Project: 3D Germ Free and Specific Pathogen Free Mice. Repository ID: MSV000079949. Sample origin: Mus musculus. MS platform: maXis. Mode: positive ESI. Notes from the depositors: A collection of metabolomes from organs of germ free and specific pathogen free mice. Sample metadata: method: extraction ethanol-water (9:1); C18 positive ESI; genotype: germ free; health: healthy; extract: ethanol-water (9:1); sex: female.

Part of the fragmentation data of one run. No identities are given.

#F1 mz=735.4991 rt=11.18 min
peaks = [
    (193.0875, 13.7),
    (221.0777, 21.1),
    (239.0934, 25.8),
    (257.0965, 17.4),
    (281.1034, 12.1),
    (282.9261, 13.7),
    (565.3603, 12.6),
    (615.4998, 29.3),
    (616.4888, 13.1),
    (675.4782, 18.2),
    (731.5162, 13.2),
    (733.4869, 56.3),
    (733.9916, 16.6),
    (735.5003, 100.0)
]

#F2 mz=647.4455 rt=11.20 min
peaks = [
    (147.0467, 14.0),
    (149.0571, 14.5),
    (193.0491, 25.8),
    (211.0600, 22.8),
    (229.0712, 31.3),
    (286.1465, 17.8),
    (322.1629, 14.0),
    (341.1870, 12.8),
    (406.2208, 14.5),
    (475.3024, 20.5),
    (535.3151, 20.5),
    (587.4310, 17.0),
    (645.4724, 14.6),
    (647.4457, 100.0)
]

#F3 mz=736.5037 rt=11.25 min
peaks = [
    (99.0864, 14.1),
    (140.0835, 15.1),
    (184.0718, 25.1),
    (191.0732, 14.3),
    (216.9209, 13.6),
    (220.9636, 13.8),
    (228.0762, 13.8),
    (239.0902, 100.0),
    (299.1574, 14.9),
    (615.4948, 15.1),
    (733.4902, 39.1),
    (733.5450, 23.8),
    (734.4824, 14.5),
    (736.4986, 44.3)
]

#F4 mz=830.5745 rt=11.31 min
peaks = [
    (221.1948, 3.7),
    (306.1702, 4.2),
    (334.1661, 8.2),
    (352.1729, 9.3),
    (353.1932, 4.0),
    (616.5004, 3.6),
    (770.5509, 5.0),
    (771.5458, 9.4),
    (773.5771, 4.5),
    (827.5984, 5.0),
    (828.4526, 4.4),
    (828.5525, 7.4),
    (828.5641, 5.4),
    (830.5766, 100.0)
]

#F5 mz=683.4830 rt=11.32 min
peaks = [
    (90.9788, 20.6),
    (117.0902, 16.3),
    (167.1080, 16.6),
    (184.8872, 17.7),
    (226.9525, 15.7),
    (233.9108, 17.4),
    (276.0008, 15.7),
    (333.2787, 17.4),
    (370.2543, 18.0),
    (449.1964, 18.3),
    (463.1387, 17.4),
    (615.4976, 100.0),
    (616.4928, 29.7),
    (617.4987, 32.9)
]

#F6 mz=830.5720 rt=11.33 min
peaks = [
    (166.0982, 6.2),
    (166.1352, 3.9),
    (270.1565, 4.9),
    (294.9710, 4.0),
    (334.1639, 12.2),
    (352.1645, 5.3),
    (626.4698, 4.0),
    (718.4467, 5.5),
    (770.5446, 7.1),
    (771.5626, 5.3),
    (827.6816, 4.2),
    (828.5502, 11.6),
    (829.0348, 5.1),
    (830.5761, 100.0)
]

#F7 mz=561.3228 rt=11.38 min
peaks = [
    (98.0349, 19.5),
    (176.0680, 19.8),
    (197.0801, 18.9),
    (242.8507, 18.9),
    (253.8837, 18.3),
    (282.2731, 17.4),
    (305.2123, 18.0),
    (313.2663, 17.1),
    (327.3419, 19.8),
    (515.3105, 74.6),
    (516.3335, 25.1),
    (559.3805, 53.6),
    (559.5132, 100.0),
    (561.3177, 93.7)
]

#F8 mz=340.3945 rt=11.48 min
peaks = [
    (85.1011, 14.8),
    (107.9725, 11.4),
    (138.9061, 5.9),
    (184.8882, 11.4),
    (186.1933, 10.5),
    (225.7633, 12.8),
    (240.2260, 11.8),
    (295.1882, 8.7),
    (296.2955, 10.7),
    (297.2889, 9.3),
    (298.1944, 11.6),
    (340.3929, 100.0)
]

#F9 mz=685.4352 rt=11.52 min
peaks = [
    (80.9514, 15.2),
    (96.9221, 18.6),
    (117.0946, 18.6),
    (147.0503, 15.7),
    (177.0155, 15.4),
    (177.1187, 15.4),
    (300.3010, 17.3),
    (313.2839, 15.9),
    (559.5078, 16.6),
    (571.4909, 15.7),
    (616.4978, 16.1),
    (619.4507, 17.8),
    (683.4332, 18.6),
    (685.4335, 100.0)
]

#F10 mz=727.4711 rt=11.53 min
peaks = [
    (200.1322, 19.2),
    (203.1275, 21.4),
    (252.8712, 17.0),
    (261.2531, 18.7),
    (309.1564, 20.4),
    (386.1694, 19.2),
    (589.4788, 51.1),
    (590.4754, 19.2),
    (649.6282, 19.7),
    (673.4907, 17.0),
    (685.4344, 100.0),
    (686.4335, 27.0),
    (725.5079, 20.1),
    (727.4627, 53.6)
]

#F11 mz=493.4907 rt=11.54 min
peaks = [
    (93.0925, 8.4),
    (165.8637, 11.9),
    (201.1340, 8.7),
    (255.1083, 8.7),
    (269.1936, 46.7),
    (289.1634, 8.3),
    (293.0200, 8.7),
    (326.8916, 8.9),
    (343.9004, 9.0),
    (381.3420, 63.6),
    (382.3522, 43.1),
    (429.0994, 8.3),
    (446.0367, 8.1),
    (493.4873, 100.0)
]

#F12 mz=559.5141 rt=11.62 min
peaks = [
    (98.1056, 30.3),
    (133.0250, 28.0),
    (169.0491, 52.5),
    (170.0499, 35.7),
    (229.8360, 29.0),
    (255.2374, 29.4),
    (449.2797, 27.6),
    (452.2509, 28.5),
    (501.4171, 29.9),
    (515.3350, 42.1),
    (516.3166, 31.7),
    (557.4311, 35.7),
    (557.4888, 58.4),
    (559.5168, 100.0)
]

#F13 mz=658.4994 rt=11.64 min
peaks = [
    (179.0672, 3.1),
    (207.0635, 3.0),
    (225.0762, 4.2),
    (435.2448, 3.1),
    (544.3609, 4.4),
    (545.3613, 4.4),
    (546.3755, 21.1),
    (547.3781, 7.3),
    (548.3839, 2.8),
    (549.3412, 2.6),
    (601.4382, 3.9),
    (655.4856, 6.6),
    (656.4844, 16.5),
    (658.4993, 100.0)
]

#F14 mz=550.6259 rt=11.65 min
peaks = [
    (107.9676, 13.0),
    (124.0964, 12.8),
    (158.9658, 17.6),
    (163.0012, 12.8),
    (216.9276, 12.4),
    (267.1198, 13.9),
    (287.1203, 12.4),
    (315.1948, 11.6),
    (357.1973, 15.3),
    (411.3236, 11.4),
    (465.3691, 13.7),
    (475.3104, 12.6),
    (529.9644, 12.0),
    (550.6262, 100.0)
]

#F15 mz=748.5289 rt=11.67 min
peaks = [
    (216.9189, 20.2),
    (297.2456, 20.2),
    (329.2547, 21.1),
    (421.2316, 23.4),
    (578.4437, 19.1),
    (589.3666, 18.8),
    (615.5124, 31.2),
    (688.5030, 65.9),
    (689.5100, 28.6),
    (690.5140, 24.3),
    (711.3779, 23.4),
    (744.5381, 20.2),
    (745.5375, 32.7),
    (748.5349, 100.0)
]

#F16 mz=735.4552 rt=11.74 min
peaks = [
    (157.1272, 15.0),
    (184.0742, 16.2),
    (225.2671, 14.4),
    (284.9094, 15.0),
    (292.2200, 16.6),
    (315.0249, 14.4),
    (407.4159, 14.1),
    (426.0081, 15.7),
    (457.2973, 15.7),
    (539.1263, 15.7),
    (615.5052, 28.7),
    (731.5532, 14.8),
    (733.4658, 19.1),
    (735.4458, 100.0)
]

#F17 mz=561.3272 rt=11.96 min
peaks = [
    (98.0728, 11.3),
    (211.2150, 13.1),
    (299.7207, 11.1),
    (310.3104, 14.4),
    (375.4228, 10.9),
    (515.3234, 35.9),
    (515.3853, 12.6),
    (516.3203, 14.4),
    (554.3411, 11.3),
    (559.3864, 100.0),
    (559.4424, 17.3),
    (559.5127, 15.5),
    (559.6048, 14.6),
    (561.3292, 89.8)
]

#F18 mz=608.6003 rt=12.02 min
peaks = [
    (115.1092, 5.6),
    (135.0445, 9.8),
    (184.9450, 8.1),
    (216.9827, 5.6),
    (218.9777, 6.3),
    (245.1935, 5.6),
    (287.1795, 5.5),
    (341.2834, 6.4),
    (357.3684, 5.5),
    (371.2691, 11.0),
    (605.5634, 8.2),
    (605.6581, 8.1),
    (606.5863, 7.3),
    (608.6000, 100.0)
]

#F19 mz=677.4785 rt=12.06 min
peaks = [
    (102.0818, 15.6),
    (107.0640, 20.5),
    (216.9574, 16.7),
    (274.9640, 15.3),
    (317.1711, 14.4),
    (327.2455, 19.6),
    (413.3094, 14.6),
    (487.3993, 14.1),
    (495.3046, 14.6),
    (551.3859, 15.8),
    (646.4927, 15.6),
    (663.5345, 16.3),
    (675.5461, 36.3),
    (677.4788, 100.0)
]

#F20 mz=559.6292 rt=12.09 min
peaks = [
    (80.9635, 18.2),
    (149.0155, 19.9),
    (158.9962, 19.9),
    (189.0927, 22.7),
    (225.1457, 21.0),
    (226.9998, 26.2),
    (302.9555, 19.6),
    (311.2049, 19.6),
    (389.2941, 19.6),
    (417.8249, 19.9),
    (512.4366, 18.2),
    (515.4222, 23.4),
    (557.2872, 19.9),
    (559.6274, 100.0)
]

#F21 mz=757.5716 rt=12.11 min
peaks = [
    (83.0864, 10.1),
    (107.9679, 10.0),
    (123.9440, 11.0),
    (184.0741, 11.6),
    (195.1816, 10.4),
    (203.1295, 12.4),
    (227.9599, 10.0),
    (260.9319, 12.4),
    (421.1757, 11.2),
    (440.9393, 10.0),
    (529.1836, 9.8),
    (572.9936, 10.0),
    (645.4461, 20.2),
    (757.5669, 100.0)
]

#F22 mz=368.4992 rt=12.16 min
peaks = [
    (90.9934, 21.2),
    (121.0862, 14.8),
    (125.1026, 27.2),
    (151.0093, 19.8),
    (156.1732, 16.3),
    (176.1002, 18.4),
    (184.2115, 17.7),
    (186.9523, 26.5),
    (203.1128, 26.9),
    (274.7896, 18.0),
    (308.3034, 15.9),
    (322.2317, 18.0),
    (324.3919, 100.0),
    (325.3951, 42.7)
]

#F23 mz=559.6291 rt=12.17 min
peaks = [
    (143.0478, 22.3),
    (158.9981, 27.6),
    (197.9666, 18.6),
    (218.9584, 16.8),
    (220.9734, 15.5),
    (226.9953, 29.9),
    (347.0557, 15.7),
    (365.2696, 15.0),
    (379.1883, 15.5),
    (422.0361, 16.5),
    (443.0218, 17.1),
    (519.3664, 16.3),
    (531.7125, 16.3),
    (559.6296, 100.0)
]

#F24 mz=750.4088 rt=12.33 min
peaks = [
    (180.1128, 11.3),
    (203.1315, 12.9),
    (253.7160, 11.5),
    (268.0864, 10.9),
    (301.1077, 10.8),
    (370.2125, 10.8),
    (489.9630, 12.0),
    (599.4150, 11.3),
    (709.3826, 100.0),
    (709.5017, 12.0),
    (710.3784, 52.8),
    (711.3793, 57.5),
    (712.3729, 27.8),
    (747.4800, 13.6)
]

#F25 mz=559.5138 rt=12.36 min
peaks = [
    (90.9788, 19.1),
    (145.1641, 18.0),
    (158.9633, 19.1),
    (262.8136, 18.0),
    (296.1472, 16.6),
    (331.2604, 17.7),
    (358.1455, 19.3),
    (429.7655, 20.4),
    (475.4544, 18.2),
    (480.9969, 17.4),
    (515.3251, 28.5),
    (516.3349, 26.8),
    (557.4360, 19.9),
    (559.5178, 100.0)
]

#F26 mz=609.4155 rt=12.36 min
peaks = [
    (82.9488, 11.9),
    (125.1330, 11.3),
    (148.9971, 11.3),
    (176.0620, 12.7),
    (246.2422, 12.5),
    (305.7891, 16.1),
    (362.7384, 13.7),
    (369.2084, 17.5),
    (401.0167, 12.7),
    (441.2397, 24.0),
    (517.9532, 12.9),
    (559.4840, 11.9),
    (607.5209, 12.5),
    (609.4145, 100.0)
]

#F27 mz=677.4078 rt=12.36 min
peaks = [
    (148.9874, 19.1),
    (184.1204, 17.9),
    (190.9227, 21.7),
    (216.9163, 17.4),
    (244.8498, 18.8),
    (284.9558, 17.1),
    (299.1239, 17.1),
    (404.8752, 17.9),
    (420.8777, 16.8),
    (554.0430, 16.5),
    (594.5266, 20.8),
    (616.5299, 19.9),
    (617.4833, 18.2),
    (677.4048, 100.0)
]

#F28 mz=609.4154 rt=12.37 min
peaks = [
    (205.9919, 10.8),
    (256.9085, 8.6),
    (283.2644, 8.3),
    (283.2878, 8.3),
    (295.2010, 9.0),
    (298.9974, 8.8),
    (309.1185, 9.1),
    (311.2646, 8.3),
    (311.3138, 9.0),
    (370.2206, 10.0),
    (437.0791, 9.7),
    (450.9179, 8.4),
    (606.3995, 11.5),
    (609.4144, 100.0)
]

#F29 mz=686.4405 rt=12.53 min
peaks = [
    (203.1191, 28.5),
    (216.9174, 38.6),
    (226.9510, 48.8),
    (239.0493, 100.0),
    (281.2687, 31.4),
    (293.6982, 28.5),
    (304.9714, 29.5),
    (313.1309, 36.2),
    (315.1323, 29.9),
    (315.2664, 29.9),
    (345.8815, 35.7),
    (648.2223, 29.9),
    (670.1316, 32.8),
    (686.4387, 77.8)
]

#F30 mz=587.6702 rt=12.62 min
peaks = [
    (124.1182, 12.9),
    (133.0164, 22.8),
    (135.0325, 13.7),
    (191.1082, 12.5),
    (216.9614, 15.3),
    (217.9751, 12.7),
    (226.9982, 13.7),
    (227.0285, 12.5),
    (247.2556, 12.5),
    (269.2112, 14.3),
    (291.2992, 13.3),
    (452.3802, 21.8),
    (585.2850, 13.5),
    (587.6686, 100.0)
]

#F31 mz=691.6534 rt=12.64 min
peaks = [
    (184.9285, 4.3),
    (216.9720, 7.7),
    (363.9093, 5.0),
    (379.3457, 5.1),
    (465.3368, 4.4),
    (467.3478, 5.5),
    (467.4982, 4.4),
    (577.4894, 5.9),
    (578.5000, 6.5),
    (579.5056, 8.3),
    (579.5963, 4.2),
    (580.5128, 7.8),
    (689.6357, 41.7),
    (691.6559, 100.0)
]

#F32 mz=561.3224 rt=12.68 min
peaks = [
    (68.0079, 21.9),
    (97.0667, 17.3),
    (190.9908, 15.3),
    (213.0139, 15.1),
    (216.9281, 14.3),
    (306.8180, 15.6),
    (357.1443, 18.8),
    (379.2082, 15.6),
    (425.1243, 14.6),
    (515.3199, 43.0),
    (517.3174, 16.1),
    (559.3789, 100.0),
    (559.5158, 65.6),
    (561.3237, 91.5)
]

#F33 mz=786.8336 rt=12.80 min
peaks = [
    (124.1241, 25.7),
    (216.9886, 34.9),
    (233.2555, 15.4),
    (249.2086, 13.1),
    (264.9122, 14.8),
    (379.2511, 16.1),
    (447.1917, 14.6),
    (525.9485, 13.5),
    (551.1943, 13.5),
    (651.7253, 13.1),
    (729.7734, 13.7),
    (757.2603, 14.6),
    (784.8104, 23.3),
    (786.8311, 100.0)
]

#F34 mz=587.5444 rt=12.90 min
peaks = [
    (89.0585, 10.6),
    (90.9782, 12.5),
    (148.9771, 9.7),
    (200.9690, 9.5),
    (206.9361, 9.1),
    (210.0532, 10.6),
    (216.9257, 10.0),
    (218.9168, 16.5),
    (242.2832, 10.6),
    (242.8436, 9.3),
    (273.1505, 12.0),
    (375.2381, 10.2),
    (585.5210, 35.6),
    (587.5410, 100.0)
]

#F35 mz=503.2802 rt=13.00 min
peaks = [
    (148.9967, 16.8),
    (176.0662, 14.6),
    (190.9634, 17.1),
    (284.9987, 23.5),
    (306.0178, 18.8),
    (313.2036, 16.2),
    (317.1334, 21.3),
    (332.8752, 16.0),
    (366.1567, 14.3),
    (437.2031, 15.1),
    (457.2764, 38.1),
    (457.9926, 14.0),
    (501.4626, 20.2),
    (503.2803, 100.0)
]

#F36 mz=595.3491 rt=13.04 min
peaks = [
    (82.9467, 11.7),
    (90.9747, 10.1),
    (217.1419, 9.8),
    (275.0529, 9.9),
    (284.2708, 12.4),
    (486.9823, 13.6),
    (536.6893, 9.8),
    (537.3916, 100.0),
    (538.3945, 36.8),
    (538.4775, 9.6),
    (539.3792, 24.8),
    (539.4072, 22.5),
    (540.3843, 11.2),
    (587.9241, 11.0)
]

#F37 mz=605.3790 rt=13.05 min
peaks = [
    (87.0423, 8.4),
    (317.1367, 11.1),
    (371.2214, 9.3),
    (466.8622, 8.9),
    (536.9702, 8.2),
    (537.3925, 100.0),
    (537.4546, 8.2),
    (537.5969, 8.6),
    (538.3946, 21.1),
    (538.4729, 10.7),
    (539.3911, 14.1),
    (587.1965, 11.1),
    (603.4085, 30.4),
    (605.3712, 15.7)
]

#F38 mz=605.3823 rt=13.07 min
peaks = [
    (369.2041, 11.0),
    (431.0946, 7.0),
    (485.7139, 6.6),
    (536.3378, 6.8),
    (537.3970, 100.0),
    (538.4008, 22.7),
    (539.4035, 13.9),
    (539.4721, 7.2),
    (540.4043, 8.4),
    (586.4968, 6.6),
    (603.4048, 20.2),
    (603.4507, 12.8),
    (603.5176, 9.4),
    (603.6235, 8.1)
]

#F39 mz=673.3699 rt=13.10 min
peaks = [
    (99.0811, 12.6),
    (221.1513, 11.5),
    (283.2648, 8.7),
    (459.3066, 8.9),
    (529.1121, 8.7),
    (537.3922, 100.0),
    (537.4941, 22.0),
    (538.3978, 88.3),
    (539.4075, 14.0),
    (539.9259, 10.5),
    (591.4808, 9.1),
    (606.4404, 10.1),
    (627.4786, 8.7),
    (670.4406, 9.8)
]

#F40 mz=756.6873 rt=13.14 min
peaks = [
    (174.0025, 9.6),
    (184.0755, 12.7),
    (185.0735, 8.7),
    (203.1236, 10.5),
    (233.1877, 8.5),
    (242.2836, 100.0),
    (242.9323, 9.1),
    (243.2892, 24.0),
    (420.8810, 8.4),
    (465.9355, 8.8),
    (537.3912, 9.6),
    (538.3920, 12.3),
    (640.4232, 8.5),
    (737.6413, 9.0)
]

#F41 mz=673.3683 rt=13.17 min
peaks = [
    (89.0611, 4.7),
    (125.0712, 4.8),
    (264.9297, 4.9),
    (307.9388, 5.6),
    (315.1807, 5.4),
    (362.1758, 5.0),
    (508.8614, 4.9),
    (536.9338, 4.8),
    (537.3949, 100.0),
    (537.4597, 6.1),
    (538.4005, 27.6),
    (539.3961, 15.1),
    (636.3384, 4.8),
    (660.5232, 7.3)
]

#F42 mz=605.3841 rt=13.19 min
peaks = [
    (132.9893, 8.1),
    (140.9589, 7.6),
    (268.9475, 7.7),
    (336.9266, 9.5),
    (359.1977, 8.4),
    (415.3195, 7.7),
    (435.7266, 8.0),
    (537.3969, 100.0),
    (537.4824, 8.1),
    (538.4033, 49.2),
    (538.4543, 9.5),
    (539.3947, 15.1),
    (603.4163, 10.5),
    (605.3804, 16.6)
]

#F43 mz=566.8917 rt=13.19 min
peaks = [
    (90.9782, 26.6),
    (134.0228, 11.6),
    (158.9654, 74.4),
    (161.1297, 15.2),
    (178.7822, 13.1),
    (226.8788, 10.7),
    (226.9528, 100.0),
    (227.9569, 14.2),
    (267.2648, 11.2),
    (282.2747, 16.7),
    (311.3146, 11.4),
    (313.3311, 11.0),
    (360.8006, 11.8),
    (402.7203, 11.4)
]
